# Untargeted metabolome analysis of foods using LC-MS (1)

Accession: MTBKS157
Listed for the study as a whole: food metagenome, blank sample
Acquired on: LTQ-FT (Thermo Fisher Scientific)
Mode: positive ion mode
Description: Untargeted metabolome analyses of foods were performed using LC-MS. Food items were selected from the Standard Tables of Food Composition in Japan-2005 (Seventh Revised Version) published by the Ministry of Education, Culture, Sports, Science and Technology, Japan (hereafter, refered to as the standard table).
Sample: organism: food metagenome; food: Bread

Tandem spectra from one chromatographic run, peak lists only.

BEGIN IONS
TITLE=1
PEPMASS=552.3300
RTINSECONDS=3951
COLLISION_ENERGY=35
183.994 15
297.125 1
351.261 2
384.982 1
408.299 1
409.432 2
419.883 2
446.039 1
452.267 1
461.905 5
494.355 1
506.343 2
510.565 2
516.292 5
518.344 21
534.398 100
535.353 1
543.281 3
END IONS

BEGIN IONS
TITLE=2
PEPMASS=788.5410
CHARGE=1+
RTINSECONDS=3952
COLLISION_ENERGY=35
334.998 1
468.182 2
506.725 2
545.082 2
554.177 1
591.028 2
601.306 3
602.745 5
603.601 100
682.695 2
716.219 1
741.927 2
765.364 2
771.634 4
END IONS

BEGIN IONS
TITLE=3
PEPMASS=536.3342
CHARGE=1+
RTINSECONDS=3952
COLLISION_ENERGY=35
184.102 2
369.452 1
378.198 1
455.860 1
500.545 12
518.365 100
END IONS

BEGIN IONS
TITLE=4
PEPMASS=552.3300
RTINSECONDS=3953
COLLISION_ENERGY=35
169.033 1
184.007 10
360.423 1
369.227 2
393.968 2
434.400 3
457.389 3
464.460 2
470.305 2
479.243 1
485.171 4
503.613 4
516.256 3
517.216 1
518.338 49
518.942 1
525.796 1
533.253 7
534.373 100
535.268 10
542.883 5
543.511 4
END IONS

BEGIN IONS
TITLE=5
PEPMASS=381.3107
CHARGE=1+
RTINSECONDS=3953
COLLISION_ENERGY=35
247.021 2
267.279 1
307.140 3
322.207 1
328.095 1
363.288 100
364.303 7
371.760 1
END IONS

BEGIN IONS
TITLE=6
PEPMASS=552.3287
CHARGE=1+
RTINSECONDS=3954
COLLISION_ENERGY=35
183.979 24
217.174 1
303.870 1
310.290 1
332.362 1
391.252 2
408.679 1
429.326 1
434.478 5
441.702 1
471.395 1
475.461 3
492.992 1
499.297 1
506.255 1
518.377 35
522.628 1
534.346 100
535.286 6
541.140 3
542.528 1
END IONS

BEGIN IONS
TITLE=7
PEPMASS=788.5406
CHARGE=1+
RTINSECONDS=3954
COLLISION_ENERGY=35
261.115 5
301.224 4
408.650 2
446.673 3
488.385 2
491.767 3
505.314 2
506.213 3
514.215 7
526.214 5
603.485 13
604.567 100
614.937 4
626.940 3
644.341 2
684.094 3
687.112 3
693.745 6
714.822 2
726.441 2
743.128 8
762.485 2
END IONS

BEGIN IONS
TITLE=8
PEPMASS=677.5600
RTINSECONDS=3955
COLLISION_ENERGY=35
364.764 33
395.665 38
479.333 54
487.028 66
515.345 25
523.366 22
529.149 20
550.571 10
582.733 46
585.183 12
588.619 16
624.667 16
633.193 30
640.965 8
642.474 19
645.787 73
652.361 11
655.992 71
659.793 77
664.948 22
666.152 100
667.332 12
END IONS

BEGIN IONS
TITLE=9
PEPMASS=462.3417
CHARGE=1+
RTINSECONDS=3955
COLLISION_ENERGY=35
324.249 2
371.918 4
408.413 2
426.360 18
444.320 100
452.964 1
END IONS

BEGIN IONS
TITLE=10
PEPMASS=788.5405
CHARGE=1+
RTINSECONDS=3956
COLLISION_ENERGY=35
301.126 2
411.319 2
419.218 2
422.184 5
458.224 7
471.090 2
581.121 3
603.739 24
604.640 100
654.659 2
690.543 3
696.631 4
706.261 3
716.646 2
743.006 2
747.062 4
759.671 2
761.961 7
770.848 5
771.591 8
772.278 2
781.137 2
END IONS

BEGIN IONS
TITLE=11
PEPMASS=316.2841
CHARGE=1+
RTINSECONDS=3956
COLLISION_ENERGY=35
207.004 1
233.156 2
237.189 1
239.224 2
245.227 2
251.262 2
256.227 1
262.223 4
267.105 3
280.287 58
280.997 3
298.269 100
299.179 9
END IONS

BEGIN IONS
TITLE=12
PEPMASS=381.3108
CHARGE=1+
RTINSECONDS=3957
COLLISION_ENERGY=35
223.098 1
251.166 2
293.841 1
312.285 1
345.298 1
363.366 100
364.340 4
371.834 1
END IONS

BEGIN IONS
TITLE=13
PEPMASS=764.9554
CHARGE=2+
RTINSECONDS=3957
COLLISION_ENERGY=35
434.410 11
579.522 43
679.110 39
705.759 12
713.246 13
714.578 17
717.398 10
719.598 36
729.840 18
738.074 94
746.127 19
785.809 100
818.113 13
848.377 15
906.853 39
970.743 42
983.296 21
995.915 59
1096.915 16
1127.542 17
1197.184 22
1281.973 21
END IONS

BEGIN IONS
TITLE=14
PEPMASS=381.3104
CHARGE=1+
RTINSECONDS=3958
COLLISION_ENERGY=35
266.971 1
293.253 1
344.974 4
363.240 100
364.336 5
END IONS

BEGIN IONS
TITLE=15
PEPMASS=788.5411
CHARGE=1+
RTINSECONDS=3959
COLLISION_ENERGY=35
349.136 4
453.303 2
488.457 2
504.226 2
529.497 6
562.362 2
579.443 4
592.167 2
601.362 3
602.395 3
603.722 32
604.619 100
645.982 2
677.582 5
706.073 4
712.773 2
732.773 2
742.408 5
744.444 3
770.893 2
771.501 10
END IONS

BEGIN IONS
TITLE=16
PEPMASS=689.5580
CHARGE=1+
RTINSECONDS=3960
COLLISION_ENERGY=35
331.319 14
351.154 14
363.188 6
364.971 4
373.083 7
427.222 3
502.812 5
509.161 11
527.391 16
532.241 5
536.070 6
565.998 3
589.636 6
612.032 30
612.846 7
630.581 6
631.351 11
635.302 6
642.158 24
653.788 3
671.553 100
672.340 19
END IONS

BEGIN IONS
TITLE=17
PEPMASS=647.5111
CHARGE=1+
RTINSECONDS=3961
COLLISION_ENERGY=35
184.028 100
270.988 23
370.089 7
527.743 12
529.348 17
553.232 7
570.242 12
572.355 25
580.970 11
585.555 10
590.212 8
591.492 9
593.171 30
597.893 23
601.813 16
611.150 6
614.185 17
615.686 7
616.659 7
620.035 15
625.259 10
629.589 81
END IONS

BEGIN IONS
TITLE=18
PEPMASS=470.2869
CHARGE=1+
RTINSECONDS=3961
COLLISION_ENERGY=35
237.274 4
307.167 1
311.234 8
322.788 1
329.338 11
356.342 2
380.221 1
391.160 96
409.125 36
424.000 3
427.012 8
434.207 17
435.183 1
437.667 3
438.400 1
439.198 1
452.273 100
461.128 5
END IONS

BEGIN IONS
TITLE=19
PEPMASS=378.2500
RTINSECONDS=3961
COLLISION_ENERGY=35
96.981 11
120.871 27
122.947 25
165.131 11
168.048 29
210.863 18
217.231 17
219.218 17
225.075 16
264.241 15
276.925 20
287.834 70
289.326 45
293.313 20
297.258 21
299.138 15
333.337 15
342.212 52
342.887 100
347.215 18
359.827 40
361.214 81
END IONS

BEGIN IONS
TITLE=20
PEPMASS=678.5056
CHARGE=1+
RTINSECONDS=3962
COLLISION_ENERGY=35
246.239 28
286.269 28
327.059 11
383.365 25
426.247 31
450.426 23
468.563 21
495.238 17
498.050 14
503.525 15
527.222 10
534.913 27
545.727 30
569.342 11
574.451 16
621.390 14
624.767 16
628.814 75
634.641 27
648.821 29
659.611 24
660.816 100
END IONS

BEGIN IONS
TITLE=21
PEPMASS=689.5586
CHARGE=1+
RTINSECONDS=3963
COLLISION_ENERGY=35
242.010 4
263.225 4
342.279 8
347.196 5
379.443 6
387.208 8
417.854 8
469.539 6
514.965 4
524.085 20
527.320 9
536.161 4
601.616 8
608.325 4
612.390 16
629.433 7
652.862 8
653.634 6
659.625 10
662.367 4
667.141 12
671.494 100
END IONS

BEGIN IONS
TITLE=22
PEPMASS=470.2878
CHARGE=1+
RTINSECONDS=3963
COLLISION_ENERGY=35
237.257 13
311.346 9
335.184 1
364.285 1
380.448 3
391.075 90
407.036 1
408.983 41
427.018 7
427.725 2
429.189 1
434.201 16
452.227 100
460.977 7
END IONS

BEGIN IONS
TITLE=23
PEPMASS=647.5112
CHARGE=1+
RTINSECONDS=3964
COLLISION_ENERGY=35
184.062 100
305.199 7
361.236 5
377.063 3
471.560 5
532.523 31
535.559 12
552.352 3
564.874 25
570.381 11
590.136 6
615.548 25
629.336 53
END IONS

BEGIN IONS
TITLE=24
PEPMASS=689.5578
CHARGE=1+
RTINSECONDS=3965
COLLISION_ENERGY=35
264.947 24
369.172 21
464.116 15
509.260 45
527.382 11
528.103 10
562.866 25
611.457 12
612.672 21
627.211 9
671.599 100
673.877 14
END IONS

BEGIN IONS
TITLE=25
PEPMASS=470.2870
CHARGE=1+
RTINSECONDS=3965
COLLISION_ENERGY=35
237.161 6
259.312 1
329.356 19
380.048 3
391.178 90
408.968 44
409.799 1
416.377 1
426.357 1
427.174 6
434.258 14
437.481 2
438.210 1
452.210 100
453.037 2
END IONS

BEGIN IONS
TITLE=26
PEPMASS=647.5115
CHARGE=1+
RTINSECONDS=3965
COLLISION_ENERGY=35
184.000 71
253.822 8
369.035 22
375.149 9
385.247 10
399.462 9
408.496 11
419.729 6
449.131 6
472.916 6
485.570 8
568.883 4
601.486 2
609.176 11
618.398 4
619.886 13
629.423 100
END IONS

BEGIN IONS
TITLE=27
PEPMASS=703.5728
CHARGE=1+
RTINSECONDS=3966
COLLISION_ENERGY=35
267.115 1
358.778 1
364.320 3
447.513 1
493.101 1
559.749 1
626.678 6
630.182 2
646.313 2
666.782 3
667.602 2
669.812 1
677.170 3
685.446 100
686.531 40
687.243 1
END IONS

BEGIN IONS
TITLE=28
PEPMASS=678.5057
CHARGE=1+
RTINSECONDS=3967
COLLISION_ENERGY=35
274.144 79
350.352 25
381.241 25
450.474 56
455.194 17
468.151 32
491.830 29
495.539 52
505.375 21
519.343 17
547.283 21
603.650 14
612.281 97
630.344 38
632.183 36
634.573 71
635.248 16
642.798 16
646.176 17
650.981 67
659.955 100
665.887 41
END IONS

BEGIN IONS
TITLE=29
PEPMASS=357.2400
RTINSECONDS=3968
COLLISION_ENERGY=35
203.086 1
245.159 2
283.337 3
315.770 4
321.305 6
335.149 1
339.329 100
END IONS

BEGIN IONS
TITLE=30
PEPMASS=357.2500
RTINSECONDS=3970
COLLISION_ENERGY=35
223.021 1
224.980 1
241.047 1
266.886 2
269.121 2
279.291 1
297.135 1
308.176 1
312.198 2
321.314 12
339.252 100
339.900 1
END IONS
